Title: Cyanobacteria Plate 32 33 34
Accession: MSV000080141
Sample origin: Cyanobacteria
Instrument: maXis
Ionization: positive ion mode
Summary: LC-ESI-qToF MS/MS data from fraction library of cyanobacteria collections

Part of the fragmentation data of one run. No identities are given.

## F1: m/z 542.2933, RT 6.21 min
mzs = [134.0965, 247.2046, 289.1570, 298.1633, 318.6739, 327.6788, 349.1834, 352.7110, 354.7037, 355.2059, 355.7029, 529.3753, 540.2938, 542.2981]
intensities = [42, 26, 27, 21, 44, 38, 36, 22, 100, 54, 24, 25, 27, 71]

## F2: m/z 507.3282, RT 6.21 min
mzs = [105.0678, 145.0985, 156.0726, 197.1381, 211.1413, 239.2358, 261.1818, 313.2706, 331.2812, 433.1958, 505.3483, 507.3272]
intensities = [5, 8, 7, 5, 7, 8, 5, 32, 31, 9, 6, 100]

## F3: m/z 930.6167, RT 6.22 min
mzs = [100.1123, 155.1062, 227.1750, 238.1793, 270.2059, 331.2014, 430.2701, 437.2990, 469.3271, 501.3543, 600.4223, 727.5217, 728.5229, 930.6168]
intensities = [25, 26, 18, 21, 33, 82, 29, 21, 40, 26, 31, 100, 57, 28]

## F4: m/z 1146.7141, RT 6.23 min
mzs = [130.0879, 164.1089, 326.2051, 387.2621, 388.2688, 700.4592, 701.4753, 1124.7139, 1125.7256, 1146.7162]
intensities = [7, 6, 12, 11, 15, 17, 23, 6, 7, 100]

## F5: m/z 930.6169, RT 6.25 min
mzs = [100.1126, 155.1065, 187.1332, 227.1759, 270.2066, 331.2021, 430.2685, 437.3015, 469.3274, 501.3538, 600.4217, 727.5219, 728.5235, 930.6166]
intensities = [25, 28, 27, 18, 44, 76, 26, 25, 49, 39, 28, 100, 45, 20]

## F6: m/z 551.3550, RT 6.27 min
mzs = [127.0345, 171.0649, 199.0899, 215.0913, 227.1220, 243.1266, 287.1515, 465.2451, 466.2526, 548.2591, 548.7873, 549.3701, 549.4228, 551.3552]
intensities = [3, 3, 2, 2, 2, 1, 2, 5, 3, 1, 2, 3, 1, 100]

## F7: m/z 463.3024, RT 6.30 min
mzs = [129.1007, 156.0751, 199.0934, 204.1017, 205.1021, 206.1554, 215.0896, 316.2234, 332.2339, 348.2504, 348.7524, 377.1906, 397.1718, 463.3027]
intensities = [5, 5, 5, 42, 4, 8, 5, 8, 12, 6, 5, 5, 4, 100]

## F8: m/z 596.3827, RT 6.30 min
mzs = [107.0840, 117.0740, 123.1219, 133.0854, 139.0719, 199.0962, 277.2359, 313.2773, 327.1953, 415.2535, 469.3301, 529.3576, 559.8431, 596.3831]
intensities = [8, 9, 10, 18, 9, 14, 9, 8, 8, 66, 9, 14, 8, 100]

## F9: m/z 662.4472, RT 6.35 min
mzs = [114.0916, 121.0655, 133.0851, 147.0826, 165.0885, 177.1149, 209.1157, 233.1886, 234.1905, 277.2170, 278.2231, 559.3862, 563.3805, 662.4452]
intensities = [4, 7, 7, 4, 9, 12, 3, 16, 8, 12, 5, 6, 4, 100]

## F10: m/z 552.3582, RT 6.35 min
mzs = [127.0345, 133.0864, 171.0615, 177.1116, 221.1359, 259.1115, 287.1457, 309.2026, 331.1690, 371.2286, 453.3359, 539.4103, 550.7883, 552.3578]
intensities = [12, 11, 7, 17, 6, 8, 7, 6, 6, 91, 8, 8, 6, 100]

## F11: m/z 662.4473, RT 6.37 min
mzs = [121.0676, 133.0851, 149.0938, 159.1196, 165.0898, 177.1142, 233.1914, 235.1300, 277.2142, 278.2146, 313.2819, 559.3828, 659.3944, 662.4479]
intensities = [6, 15, 4, 7, 9, 6, 11, 5, 18, 6, 4, 7, 5, 100]

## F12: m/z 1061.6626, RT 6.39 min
mzs = [130.0861, 198.1482, 210.1482, 226.1434, 302.2107, 303.2123, 307.2029, 387.2270, 388.2326, 468.2838, 694.4513, 695.4548, 696.4658, 1061.6609]
intensities = [3, 6, 6, 16, 15, 6, 5, 19, 5, 5, 15, 8, 3, 100]

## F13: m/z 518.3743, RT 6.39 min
mzs = [100.1121, 130.0860, 134.0951, 173.1282, 210.1507, 274.2155, 302.2104, 303.2121, 314.2083, 315.2130, 326.2067, 349.1814, 516.3188, 518.3752]
intensities = [15, 12, 7, 14, 5, 9, 55, 9, 28, 5, 11, 8, 5, 100]

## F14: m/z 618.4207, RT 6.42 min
mzs = [133.0850, 147.0804, 165.0892, 209.1154, 233.1894, 269.9359, 277.2166, 278.2129, 311.2592, 331.9559, 515.3547, 516.3613, 540.0046, 618.4205]
intensities = [9, 7, 10, 7, 15, 6, 11, 6, 4, 5, 18, 5, 6, 100]

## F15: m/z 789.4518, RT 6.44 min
mzs = [151.1115, 168.0726, 182.1154, 611.3542, 623.4125, 659.3861, 660.3917, 661.3837, 662.3843, 705.4055, 787.4695, 789.4484]
intensities = [6, 4, 2, 3, 3, 26, 10, 8, 5, 3, 3, 100]

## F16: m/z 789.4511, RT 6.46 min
mzs = [151.1133, 152.1153, 157.0562, 159.1238, 235.1408, 243.1220, 545.2778, 659.3898, 659.4708, 660.3920, 661.3853, 662.3820, 786.4999, 789.4471]
intensities = [5, 4, 4, 3, 3, 3, 4, 25, 5, 14, 13, 5, 3, 100]

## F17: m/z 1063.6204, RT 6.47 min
mzs = [100.1110, 198.1483, 226.1417, 385.1763, 387.2277, 388.2320, 401.2411, 599.3718, 660.4164, 694.4507, 916.5526, 1045.6356, 1061.6610, 1063.6168]
intensities = [8, 11, 35, 8, 63, 22, 8, 8, 11, 8, 14, 12, 100, 90]

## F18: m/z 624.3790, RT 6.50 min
mzs = [127.1106, 147.1154, 229.0938, 269.9339, 287.9492, 290.9303, 393.9704, 415.9698, 455.9885, 497.1293, 540.0080, 558.0125, 622.0279, 624.3790]
intensities = [6, 6, 7, 8, 7, 6, 8, 7, 7, 6, 15, 6, 100, 39]

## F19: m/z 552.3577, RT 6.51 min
mzs = [114.1254, 155.0634, 185.0760, 301.1411, 371.2274, 552.3568]
intensities = [16, 15, 9, 27, 31, 100]

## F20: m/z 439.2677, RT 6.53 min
mzs = [109.0661, 123.0831, 139.0749, 177.1077, 179.1408, 193.1896, 207.1726, 213.0733, 221.1893, 222.1899, 277.2184, 315.1815, 319.2255, 439.2715]
intensities = [5, 21, 5, 6, 6, 4, 6, 9, 100, 15, 4, 6, 10, 17]

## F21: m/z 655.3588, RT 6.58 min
mzs = [123.0778, 141.0545, 153.0600, 217.0794, 241.1434, 257.1184, 619.3813, 620.3901, 623.3253, 625.3268, 635.4930, 640.5028, 653.4092, 655.3580]
intensities = [3, 6, 3, 3, 4, 2, 7, 3, 3, 3, 2, 2, 3, 100]

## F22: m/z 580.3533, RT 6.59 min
mzs = [177.1144, 415.2437, 501.2177, 577.4111, 580.3525]
intensities = [15, 14, 15, 15, 100]

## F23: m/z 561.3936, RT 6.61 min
mzs = [121.0678, 133.0891, 134.0936, 147.0808, 188.0538, 561.3959]
intensities = [7, 5, 17, 10, 8, 100]

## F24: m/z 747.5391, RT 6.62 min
mzs = [133.0838, 207.1010, 386.1718, 432.2251, 437.2844, 537.3430, 635.4119, 729.5363, 744.5403, 745.5230, 747.5378]
intensities = [3, 4, 4, 2, 4, 3, 3, 4, 3, 3, 100]

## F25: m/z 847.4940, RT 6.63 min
mzs = [119.0846, 154.1258, 264.1236, 317.1630, 497.3101, 681.4426, 717.4282, 718.4327, 719.4402, 720.4199, 843.4506, 844.5294, 845.4981, 847.4943]
intensities = [7, 4, 6, 5, 5, 4, 31, 13, 10, 5, 5, 6, 6, 100]

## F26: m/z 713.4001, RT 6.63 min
mzs = [143.0860, 181.0759, 183.1210, 187.1478, 209.1355, 251.1269, 710.4249, 711.4249, 713.3989]
intensities = [5, 5, 5, 5, 5, 5, 5, 10, 100]

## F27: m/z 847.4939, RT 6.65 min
mzs = [134.0947, 313.2744, 467.2956, 717.4288, 718.4340, 719.4257, 720.4259, 844.5408, 845.4761, 845.5103, 847.4943]
intensities = [5, 7, 5, 27, 16, 8, 7, 6, 5, 10, 100]

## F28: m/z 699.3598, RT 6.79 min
mzs = [147.0462, 148.0486, 155.0727, 222.0846, 240.0919, 241.1083, 540.3489, 695.4127, 695.4666, 696.4024, 696.4760, 697.4048, 697.4543, 699.3580]
intensities = [6, 3, 3, 2, 3, 2, 3, 4, 4, 5, 6, 4, 3, 100]

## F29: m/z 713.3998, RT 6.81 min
mzs = [123.0772, 129.0901, 139.1127, 149.0945, 153.0919, 175.1492, 177.1247, 283.1548, 309.1700, 423.2717, 623.4244, 677.4277, 678.4188, 713.4003]
intensities = [4, 4, 3, 5, 4, 3, 4, 3, 3, 6, 4, 6, 5, 100]

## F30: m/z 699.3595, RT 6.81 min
mzs = [121.1010, 147.0477, 161.0941, 345.1587, 346.2482, 369.1373, 497.2788, 682.4417, 695.3987, 695.4711, 696.4067, 696.4693, 697.4066, 699.3592]
intensities = [6, 8, 5, 5, 6, 6, 5, 4, 6, 9, 6, 7, 6, 100]

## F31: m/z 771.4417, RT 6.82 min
mzs = [133.0846, 134.0913, 141.0492, 147.0771, 157.1043, 177.1145, 181.1252, 558.3046, 559.3058, 591.3557, 592.3752, 720.4304, 769.3355, 771.4420]
intensities = [4, 4, 3, 4, 2, 3, 3, 4, 3, 8, 4, 3, 3, 100]

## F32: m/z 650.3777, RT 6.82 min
mzs = [103.0218, 145.0669, 147.0480, 148.0489, 189.0912, 221.0833, 235.0999, 239.0920, 279.1217, 309.1360, 411.2040, 453.2503, 454.2516, 650.3768]
intensities = [12, 10, 70, 9, 9, 19, 13, 23, 12, 8, 16, 70, 18, 100]

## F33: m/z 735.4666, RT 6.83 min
mzs = [115.0758, 129.0855, 211.0917, 343.2123, 523.2809, 524.2961, 579.3440, 580.3506, 586.3810, 675.4385, 717.4479, 718.4636, 733.4973, 735.4646]
intensities = [14, 7, 9, 7, 12, 9, 8, 8, 7, 8, 7, 7, 8, 100]

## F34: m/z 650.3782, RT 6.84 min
mzs = [103.0203, 145.0683, 147.0468, 148.0477, 161.0977, 189.0933, 191.0742, 221.0833, 235.0986, 239.0952, 453.2515, 454.2540, 455.2570, 650.3777]
intensities = [18, 15, 100, 10, 8, 8, 22, 9, 18, 25, 54, 20, 11, 73]

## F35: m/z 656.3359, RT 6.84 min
mzs = [109.1065, 139.1115, 147.0482, 147.1220, 171.1026, 185.1315, 253.1954, 365.2724, 456.2570, 505.3901, 653.4120, 654.3833, 654.4323, 656.3359]
intensities = [4, 4, 5, 4, 5, 4, 3, 4, 5, 3, 5, 4, 4, 100]

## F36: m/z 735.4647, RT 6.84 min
mzs = [133.0873, 161.1364, 345.2392, 518.3515, 519.3311, 523.2850, 524.2813, 579.3492, 615.4151, 645.4033, 676.4462, 701.4354, 733.3818, 735.4637]
intensities = [5, 7, 6, 6, 8, 9, 8, 9, 10, 10, 6, 6, 7, 100]

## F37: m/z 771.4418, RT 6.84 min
mzs = [175.1096, 273.1492, 591.3165, 591.3614, 739.4037, 768.4227, 768.4897, 769.5027, 771.4413]
intensities = [5, 7, 8, 7, 7, 14, 6, 6, 100]

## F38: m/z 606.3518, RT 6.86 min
mzs = [103.0215, 145.0675, 147.0463, 189.0946, 191.0735, 221.0846, 239.0950, 279.1275, 331.1354, 409.2261, 410.2280, 411.2256, 571.3076, 606.3521]
intensities = [13, 28, 93, 15, 41, 21, 35, 22, 19, 100, 28, 14, 16, 90]

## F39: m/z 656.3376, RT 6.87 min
mzs = [133.0975, 135.1151, 139.1099, 149.1339, 153.0907, 163.1518, 171.0983, 291.1691, 365.2655, 403.3142, 443.2987, 463.3376, 654.3944, 656.3346]
intensities = [13, 13, 14, 14, 36, 12, 13, 12, 24, 12, 11, 13, 13, 100]

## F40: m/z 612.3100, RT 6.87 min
mzs = [147.1183, 149.0513, 217.1954, 321.2444, 355.2292, 409.2289, 411.2183, 597.4620, 609.3883, 612.3085]
intensities = [4, 4, 3, 3, 5, 4, 3, 4, 8, 100]

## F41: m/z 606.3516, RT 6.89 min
mzs = [103.0199, 145.0675, 147.0469, 148.0476, 189.0939, 191.0732, 235.0988, 239.0962, 279.1249, 367.1815, 409.2259, 410.2270, 411.2279, 606.3511]
intensities = [12, 21, 72, 13, 10, 30, 14, 12, 11, 10, 100, 21, 11, 64]

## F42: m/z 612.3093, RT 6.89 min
mzs = [105.0665, 149.0538, 161.1310, 192.1019, 268.1127, 410.2311, 412.2296, 597.4524, 609.4000, 610.3486, 610.3943, 612.3089]
intensities = [4, 3, 4, 3, 3, 3, 4, 5, 6, 5, 8, 100]

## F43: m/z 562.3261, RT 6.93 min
mzs = [103.0203, 145.0671, 147.0472, 189.0940, 191.0740, 221.0847, 239.0948, 321.1692, 365.1989, 366.1981, 383.3289, 544.3407, 560.3634, 562.3253]
intensities = [16, 36, 67, 20, 23, 17, 14, 10, 100, 28, 12, 12, 10, 21]

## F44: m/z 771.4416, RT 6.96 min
mzs = [123.0805, 141.0541, 151.1107, 155.1037, 213.1120, 225.1104, 251.1265, 278.1472, 719.4312, 735.4634, 739.4191, 751.4561, 752.4623, 771.4425]
intensities = [2, 2, 2, 2, 1, 3, 2, 1, 2, 3, 1, 1, 2, 100]

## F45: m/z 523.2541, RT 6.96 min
mzs = [105.0685, 187.1483, 221.1363, 504.3739, 509.4007, 521.3433, 523.2529]
intensities = [6, 4, 4, 4, 6, 18, 100]

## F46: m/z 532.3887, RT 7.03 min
mzs = [103.0540, 105.0715, 149.0596, 265.2462, 321.1611, 330.2108, 349.1809, 523.3211, 532.3900]
intensities = [2, 3, 2, 2, 2, 2, 5, 2, 100]

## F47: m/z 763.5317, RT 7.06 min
mzs = [123.0782, 155.0609, 191.1047, 197.1334, 225.1113, 277.1418, 309.1644, 313.2748, 393.2244, 557.2921, 589.3240, 749.4689, 761.5148, 763.5323]
intensities = [7, 9, 8, 6, 8, 8, 7, 8, 7, 7, 6, 12, 10, 100]

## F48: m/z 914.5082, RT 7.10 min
mzs = [105.0695, 145.0979, 183.1014, 257.1275, 287.1425, 405.0349, 807.4303, 911.5643, 912.5743, 914.5085]
intensities = [6, 6, 10, 6, 8, 7, 9, 8, 6, 100]

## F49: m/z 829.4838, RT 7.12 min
mzs = [141.0560, 145.1050, 187.0948, 226.1124, 231.1689, 251.1322, 313.2736, 352.1657, 367.2011, 585.3113, 617.3395, 794.5167, 827.4865, 829.4831]
intensities = [3, 1, 2, 2, 2, 4, 2, 2, 2, 2, 3, 2, 3, 100]

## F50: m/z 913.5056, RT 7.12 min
mzs = [105.0716, 110.0713, 134.0861, 225.1264, 314.1841, 908.5548, 909.5483, 910.5679, 913.5045]
intensities = [19, 6, 5, 6, 9, 6, 17, 14, 100]

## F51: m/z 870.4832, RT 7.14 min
mzs = [105.0715, 134.0867, 199.0932, 214.1168, 215.0854, 243.1225, 287.1402, 331.1722, 454.2605, 866.5310, 867.4607, 867.5492, 868.5287, 870.4841]
intensities = [5, 4, 7, 3, 3, 3, 4, 4, 3, 6, 4, 7, 4, 100]

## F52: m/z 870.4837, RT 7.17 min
mzs = [105.0677, 123.0845, 141.0529, 155.0717, 171.0638, 199.0977, 243.1257, 271.1561, 419.2259, 866.5305, 867.4634, 867.5311, 868.4515, 870.4884]
intensities = [5, 8, 8, 5, 5, 9, 7, 6, 6, 9, 9, 7, 5, 100]

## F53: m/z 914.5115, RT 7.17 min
mzs = [103.0518, 106.0732, 147.0803, 181.1207, 199.0899, 315.1909, 331.1845, 405.0496, 479.2452, 910.5523, 911.5638, 912.5148, 914.5094]
intensities = [5, 5, 5, 10, 4, 5, 6, 5, 5, 12, 6, 8, 100]

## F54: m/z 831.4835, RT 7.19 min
mzs = [186.1463, 207.1212, 251.1257, 264.1903, 281.1725, 793.5273, 827.4650, 828.4597, 828.5551, 829.4860, 829.6017, 831.4850]
intensities = [6, 7, 4, 5, 7, 6, 35, 20, 6, 100, 15, 46]

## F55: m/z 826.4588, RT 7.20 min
mzs = [141.0533, 151.1102, 199.0925, 225.1104, 262.1071, 271.1498, 287.1426, 288.1496, 309.1653, 375.2000, 822.5102, 823.4579, 823.5173, 826.4567]
intensities = [5, 5, 14, 6, 5, 6, 8, 5, 5, 6, 7, 7, 7, 100]

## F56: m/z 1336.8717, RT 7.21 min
mzs = [501.3486, 967.7084, 968.7080, 1336.8762]
intensities = [11, 5, 15, 100]

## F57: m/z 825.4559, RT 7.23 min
mzs = [105.0689, 131.0850, 133.0845, 141.0529, 155.0648, 171.0630, 199.0972, 243.1217, 330.1939, 804.4744, 821.5004, 822.5053, 823.5054, 825.4555]
intensities = [12, 3, 4, 3, 4, 7, 5, 6, 4, 3, 15, 8, 8, 100]

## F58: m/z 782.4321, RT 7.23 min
mzs = [155.0664, 171.0630, 183.0994, 199.0941, 200.1022, 215.0944, 216.0969, 232.0925, 287.1494, 331.1732, 332.1828, 778.4791, 779.4931, 782.4334]
intensities = [8, 7, 6, 8, 5, 4, 4, 6, 4, 7, 7, 6, 5, 100]

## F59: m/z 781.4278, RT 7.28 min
mzs = [105.0693, 127.0352, 183.0988, 199.0946, 215.0912, 227.1236, 243.1196, 259.1125, 287.1441, 331.1704, 585.3057, 777.4733, 778.4737, 781.4283]
intensities = [3, 3, 3, 3, 5, 4, 5, 4, 4, 5, 3, 3, 3, 100]

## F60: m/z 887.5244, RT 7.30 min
mzs = [141.0575, 151.1153, 193.0873, 213.1227, 225.1129, 226.1175, 251.1281, 309.1664, 643.3587, 836.5198, 867.5297, 884.5277, 885.5321, 887.5260]
intensities = [2, 4, 2, 2, 5, 3, 4, 3, 2, 3, 2, 3, 2, 100]

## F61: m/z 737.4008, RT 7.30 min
mzs = [105.0698, 156.0756, 171.0634, 186.0819, 199.0953, 218.0784, 271.1580, 287.1430, 303.1407, 313.2670, 717.4073, 733.5324, 734.4582, 737.4044]
intensities = [6, 9, 12, 14, 12, 11, 5, 8, 7, 6, 13, 8, 8, 100]

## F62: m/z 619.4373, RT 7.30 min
mzs = [135.0819, 189.1245, 189.1644, 190.1250, 267.9409, 360.2473, 413.9789, 455.9893, 475.9948, 540.0090, 558.0177, 617.5063, 619.4373]
intensities = [9, 15, 9, 13, 13, 21, 12, 10, 24, 26, 17, 9, 100]

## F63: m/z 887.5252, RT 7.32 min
mzs = [123.0805, 133.1009, 151.1126, 155.1048, 197.1194, 203.1408, 313.2740, 366.2097, 367.2010, 642.3655, 643.3535, 835.5381, 885.5101, 887.5251]
intensities = [4, 2, 3, 3, 3, 3, 3, 3, 3, 4, 2, 2, 3, 100]

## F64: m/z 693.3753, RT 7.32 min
mzs = [105.0716, 127.0388, 139.0726, 155.0669, 171.0609, 200.1021, 215.0862, 243.1178, 259.1168, 262.0969, 428.2108, 690.4317, 691.3609, 693.3740]
intensities = [4, 8, 6, 6, 11, 5, 3, 6, 4, 4, 4, 6, 4, 100]

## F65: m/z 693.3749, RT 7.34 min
mzs = [111.0401, 127.0356, 142.0595, 155.0683, 171.0623, 174.0884, 232.0928, 259.1176, 314.2852, 428.2174, 690.4213, 691.3616, 691.4705, 693.3756]
intensities = [7, 11, 9, 6, 11, 4, 7, 6, 7, 5, 5, 5, 5, 100]

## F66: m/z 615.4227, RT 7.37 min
mzs = [107.0865, 119.0859, 182.0429, 191.1753, 225.1129, 360.2300, 381.2557, 491.3037, 492.3068, 550.3292, 551.3342, 613.3290, 615.4212]
intensities = [7, 5, 7, 4, 5, 9, 6, 5, 5, 12, 11, 17, 100]

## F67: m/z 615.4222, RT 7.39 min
mzs = [131.0816, 137.1342, 145.0982, 205.1955, 211.1484, 328.2018, 360.2309, 397.3714, 415.2556, 491.2989, 492.3057, 550.3340, 613.3358, 615.4223]
intensities = [4, 6, 6, 5, 6, 6, 4, 6, 10, 6, 6, 6, 22, 100]

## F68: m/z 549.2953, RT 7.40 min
mzs = [109.0649, 149.0598, 161.0974, 171.0463, 243.1062, 275.1363, 307.1079, 308.1113, 309.1133, 419.3437, 489.2739, 490.2777, 533.2892, 549.2958]
intensities = [4, 4, 3, 10, 4, 14, 39, 5, 5, 4, 15, 6, 3, 100]

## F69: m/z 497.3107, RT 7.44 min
mzs = [99.0449, 107.0896, 121.0660, 123.0810, 151.0721, 163.1440, 171.0722, 179.1424, 203.1749, 207.1729, 221.1899, 222.1928, 495.2891, 497.3089]
intensities = [3, 3, 4, 12, 5, 4, 3, 4, 5, 8, 100, 24, 4, 17]

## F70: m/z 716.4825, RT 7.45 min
mzs = [133.0870, 145.1030, 214.1765, 225.1103, 269.1435, 276.2264, 393.2337, 685.4604, 696.4825, 713.4515, 714.5040, 716.4852]
intensities = [6, 6, 6, 10, 5, 8, 5, 9, 9, 6, 6, 100]

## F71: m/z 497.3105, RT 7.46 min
mzs = [99.0428, 123.0805, 161.0925, 163.1520, 188.0533, 203.1822, 207.1733, 221.1898, 222.1938, 223.1973, 341.1746, 465.2790, 494.5826, 497.3083]
intensities = [8, 10, 5, 7, 10, 5, 8, 100, 16, 9, 5, 8, 6, 24]

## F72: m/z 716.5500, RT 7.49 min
mzs = [207.1744, 276.2313, 321.2519, 328.1929, 339.2647, 503.3069, 681.4315, 681.9355, 690.4351, 691.4450, 699.4387, 699.9390, 700.4349, 716.5493]
intensities = [23, 46, 37, 15, 20, 49, 23, 25, 23, 17, 17, 27, 18, 100]

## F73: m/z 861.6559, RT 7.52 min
mzs = [141.0549, 170.1183, 235.1603, 273.1806, 353.2834, 559.2830, 858.4897, 859.5197, 861.6554]
intensities = [10, 8, 7, 7, 6, 8, 9, 13, 100]

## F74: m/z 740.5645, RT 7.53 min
mzs = [119.0853, 189.1614, 215.1771, 365.2013, 395.3658, 396.2250, 417.3387, 736.9402, 737.3316, 737.3909, 737.4801, 738.4059, 738.4714, 740.5629]
intensities = [2, 2, 1, 2, 2, 5, 2, 1, 2, 3, 6, 8, 2, 100]

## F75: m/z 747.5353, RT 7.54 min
mzs = [171.1180, 365.2379, 372.2865, 396.2211, 465.2866, 677.4694, 729.5216, 743.5291, 744.4598, 745.4396, 745.5195, 747.5381]
intensities = [4, 3, 2, 3, 3, 3, 2, 4, 5, 2, 11, 100]

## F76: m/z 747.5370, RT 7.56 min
mzs = [115.0837, 119.0830, 131.0866, 170.1198, 263.2122, 267.1631, 405.3013, 635.4101, 636.4122, 677.4840, 678.4794, 729.5084, 745.5287, 747.5363]
intensities = [2, 2, 2, 2, 2, 3, 3, 3, 2, 2, 2, 2, 6, 100]

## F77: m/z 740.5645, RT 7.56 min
mzs = [240.1945, 396.2249, 408.2935, 737.3185, 737.4052, 737.4849, 738.4023, 740.5640]
intensities = [4, 4, 5, 4, 10, 7, 10, 100]

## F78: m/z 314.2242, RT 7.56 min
mzs = [149.0579, 314.2252]
intensities = [5, 100]

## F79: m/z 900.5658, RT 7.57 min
mzs = [105.0340, 147.0822, 149.0600, 150.0636, 165.0925, 193.0866, 203.1539, 233.1882, 234.1901, 277.2160, 283.1932, 615.4328, 898.4974, 900.5641]
intensities = [7, 5, 100, 13, 6, 8, 6, 15, 6, 24, 4, 5, 6, 62]

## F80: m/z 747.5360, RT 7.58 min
mzs = [114.1249, 173.1312, 293.1815, 311.2567, 313.2698, 424.2398, 549.4878, 615.4454, 635.4179, 743.4330, 745.5223, 747.5353]
intensities = [5, 4, 4, 3, 3, 4, 3, 3, 6, 4, 16, 100]

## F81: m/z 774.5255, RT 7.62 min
mzs = [147.1156, 154.9336, 173.1329, 185.1301, 214.1801, 266.2094, 287.1503, 292.2214, 499.2905, 530.3682, 594.4001, 713.3818, 753.5330, 774.5248]
intensities = [2, 3, 1, 1, 2, 1, 2, 1, 2, 2, 1, 1, 1, 100]

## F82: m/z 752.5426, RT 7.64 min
mzs = [107.0881, 175.0897, 187.1493, 214.1791, 240.1960, 266.2121, 496.3336, 498.3264, 528.3568, 529.3608, 561.3846, 625.4379, 720.5217, 752.5392]
intensities = [13, 16, 11, 100, 35, 19, 22, 14, 21, 20, 11, 11, 11, 13]

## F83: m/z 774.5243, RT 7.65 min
mzs = [133.0658, 187.1519, 206.1514, 214.1778, 215.1855, 266.2046, 496.2627, 529.3596, 693.2749, 771.4127, 774.5244]
intensities = [5, 4, 3, 6, 5, 3, 3, 3, 5, 4, 100]

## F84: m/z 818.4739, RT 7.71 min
mzs = [129.0553, 135.1152, 149.0610, 150.0634, 157.0990, 160.1016, 237.1624, 313.2734, 347.1805, 695.4173, 814.5171, 815.5240, 816.4855, 818.4758]
intensities = [3, 4, 12, 5, 5, 3, 3, 8, 6, 3, 9, 8, 4, 100]

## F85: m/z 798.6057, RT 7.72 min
mzs = [121.0621, 149.0598, 150.0627, 193.0901, 233.1906, 278.2213, 281.1404, 291.2155, 313.2753, 314.2792, 796.4845, 796.5693, 798.6050]
intensities = [4, 33, 10, 6, 5, 4, 5, 4, 5, 6, 7, 4, 100]

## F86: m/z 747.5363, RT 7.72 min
mzs = [133.0991, 311.2539, 312.2636, 314.2731, 743.4392, 743.5189, 744.4347, 745.5224, 747.5359]
intensities = [5, 7, 5, 8, 6, 4, 5, 76, 100]

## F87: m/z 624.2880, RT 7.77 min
mzs = [149.1317, 274.9337, 290.9167, 393.9702, 415.2513, 474.2552, 517.2570, 533.2497, 540.0015, 561.2507, 562.2550, 563.2601, 622.0293, 624.2862]
intensities = [5, 7, 5, 6, 9, 6, 6, 6, 15, 100, 34, 7, 78, 39]

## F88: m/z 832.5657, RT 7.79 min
mzs = [171.0962, 214.1832, 266.2141, 285.1461, 303.2437, 313.2746, 363.2057, 812.5880, 828.4990, 829.5146, 830.5147, 832.5698]
intensities = [2, 8, 2, 3, 2, 3, 3, 4, 2, 2, 3, 100]

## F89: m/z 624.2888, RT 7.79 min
mzs = [291.9360, 331.9564, 393.9688, 415.2540, 475.9911, 477.9836, 517.2559, 518.2650, 540.0031, 561.2489, 562.2530, 563.2551, 622.0311, 624.2907]
intensities = [7, 7, 7, 12, 7, 7, 10, 8, 8, 70, 22, 14, 100, 36]

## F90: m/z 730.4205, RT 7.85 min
mzs = [133.0835, 148.0850, 149.0605, 150.0643, 234.1902, 278.2155, 325.2087, 331.2823, 726.4609, 727.4211, 727.4725, 728.4609, 728.9126, 730.4208]
intensities = [2, 2, 5, 4, 2, 2, 2, 2, 7, 2, 2, 2, 2, 100]

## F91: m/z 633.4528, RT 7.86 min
mzs = [119.0866, 613.4786, 630.5046, 631.4104, 633.4539]
intensities = [4, 4, 5, 21, 100]
